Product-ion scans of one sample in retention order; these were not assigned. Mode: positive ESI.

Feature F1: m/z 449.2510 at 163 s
86.0966;480
263.0695;361
431.2401;1659
449.2509;10000

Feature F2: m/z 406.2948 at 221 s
51.5260;465
58.7649;511
111.4532;549
147.6889;577
187.2025;625
290.4898;726
388.2795;1097
406.2976;10000

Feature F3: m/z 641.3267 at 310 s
116.1307;490
201.1581;524
212.0658;3230
224.0654;10000
315.1663;611
337.1493;5015
349.1485;576
403.7346;453
455.9454;497
520.2750;514

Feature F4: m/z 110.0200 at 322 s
67.0545;797
77.9987;1126
81.0700;311
86.0063;266
87.0039;10000
88.0043;312
96.0092;1033

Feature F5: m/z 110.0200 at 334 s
67.0545;516
72.9373;291
77.9987;1048
81.0698;245
87.0040;10000
90.9476;308
96.0092;1118

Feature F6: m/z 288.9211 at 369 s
90.9766;10000
133.8526;629
220.9341;2329

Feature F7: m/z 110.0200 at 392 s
67.0545;527
72.9372;477
77.9988;1024
87.0040;10000
90.9476;278
96.0091;955

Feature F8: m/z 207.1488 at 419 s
80.9480;356
84.9597;10000
102.9703;1672
115.9640;5146
125.9863;1854
133.9744;1361
143.9967;2512
148.1121;1467
149.0595;336
207.1488;5293

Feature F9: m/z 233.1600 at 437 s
148.1116;10000
174.1274;9757
174.1833;2839
206.0895;2452

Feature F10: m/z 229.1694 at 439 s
123.0534;353
229.1698;10000

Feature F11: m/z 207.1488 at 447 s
84.9597;6885
102.9702;1032
115.9638;10000
125.9858;1150
133.9742;2971
143.9968;1779
148.1119;2546
165.9906;690
184.0014;1354
207.1491;6880

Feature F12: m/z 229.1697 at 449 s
61.0909;205
229.1698;10000

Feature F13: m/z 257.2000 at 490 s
80.9481;708
140.0676;1072
257.2008;10000

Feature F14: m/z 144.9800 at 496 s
62.9294;1989
103.9554;1326
121.9660;10000
144.9819;397

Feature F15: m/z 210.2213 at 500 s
61.9499;474
115.8865;630
117.9598;911
118.9591;734
119.9569;3484
128.9505;8091
146.9610;4158
151.0473;659
210.2214;10000

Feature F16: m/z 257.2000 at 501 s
76.9300;422
87.9764;582
163.0225;518
173.9892;761
174.1324;439
181.0930;437
198.1278;822
257.2005;10000

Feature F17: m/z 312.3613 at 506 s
87.9770;655
177.0586;620
181.2251;634
195.9703;911
312.3611;10000

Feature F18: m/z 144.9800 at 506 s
62.9293;2046
103.9554;1368
121.9660;10000
144.9819;412

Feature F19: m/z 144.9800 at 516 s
62.9294;1967
103.9554;1372
121.9659;10000
144.9819;387

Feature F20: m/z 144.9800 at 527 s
62.9294;1953
103.9554;1357
121.9660;10000
144.9819;444

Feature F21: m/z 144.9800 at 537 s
62.9293;2024
103.9554;1409
121.9660;10000
144.9819;391

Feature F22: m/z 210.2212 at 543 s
70.9581;341
118.9596;683
119.9570;2404
123.1164;621
128.9503;4810
137.9675;492
146.9613;2515
168.0771;370
172.9416;348
210.2212;10000

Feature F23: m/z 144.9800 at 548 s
62.9293;2037
103.9554;1270
121.9660;10000
144.9819;431

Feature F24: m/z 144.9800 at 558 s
62.9294;1840
103.9554;1403
121.9660;10000
144.9820;431

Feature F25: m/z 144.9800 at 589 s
62.9294;1736
103.9555;1290
120.9649;261
121.9660;10000
144.9822;464

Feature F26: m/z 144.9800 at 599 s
62.9293;1892
103.9555;1185
121.9660;10000
144.9822;381

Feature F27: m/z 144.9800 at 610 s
62.9294;2142
103.9555;1342
121.9660;10000
144.9825;369

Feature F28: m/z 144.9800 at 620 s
62.9293;1820
103.9554;1313
121.9659;10000
144.9818;507

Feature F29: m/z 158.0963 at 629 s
76.9329;478
90.9038;489
90.9767;1248
102.0911;681
112.1213;455
117.9599;789
158.0963;10000

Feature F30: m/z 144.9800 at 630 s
62.9294;1854
103.9554;1124
121.9660;10000
144.9820;402

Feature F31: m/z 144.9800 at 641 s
62.9294;1976
103.9555;1394
121.9660;10000
144.9821;344

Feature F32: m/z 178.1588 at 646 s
84.8644;130
178.1588;10000

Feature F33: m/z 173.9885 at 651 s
63.0708;5507
132.0799;10000

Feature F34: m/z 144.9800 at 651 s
62.9294;1699
103.9555;1348
121.9661;10000
144.9822;424

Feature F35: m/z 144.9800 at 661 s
62.9293;2021
103.9553;1356
121.9659;10000
144.9818;466

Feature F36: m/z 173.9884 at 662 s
62.9521;8221
69.0143;8807
87.0186;10000
87.9769;8863

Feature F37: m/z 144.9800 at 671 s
62.9293;1836
103.9555;1235
121.9660;10000
144.9819;469

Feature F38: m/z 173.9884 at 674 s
75.9682;7384
86.0520;7705
132.0807;10000

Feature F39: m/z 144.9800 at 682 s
62.9294;2120
103.9555;1344
121.9660;10000
144.9821;414

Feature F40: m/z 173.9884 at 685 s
73.0818;5517
82.0143;6442
132.0803;10000

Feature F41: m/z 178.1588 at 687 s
119.0489;323
178.1587;10000

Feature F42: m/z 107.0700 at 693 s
71.8772;690
92.0492;732
107.0728;10000

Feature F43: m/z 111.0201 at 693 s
52.0029;1963
69.0447;3147
70.0652;10000
105.0425;2698

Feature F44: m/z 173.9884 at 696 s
66.9445;2200
72.8859;2237
112.1308;2640
132.0811;10000

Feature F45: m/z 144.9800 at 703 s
62.9294;1978
103.9554;1306
121.9660;10000
144.9820;447

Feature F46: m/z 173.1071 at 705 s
132.0808;67
173.1070;10000

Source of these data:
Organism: Rattus norvegicus
Acquired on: Q Exactive
Study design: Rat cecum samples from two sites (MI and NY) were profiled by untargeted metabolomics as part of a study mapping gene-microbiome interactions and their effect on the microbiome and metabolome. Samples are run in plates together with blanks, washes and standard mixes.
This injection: method: C18 reverse phase, positive mode, Q Exactive; setting: site MI; extract: 50% MeOH; material: cecum
Study: CMI - SEED - Cecum Metabolomics
Repository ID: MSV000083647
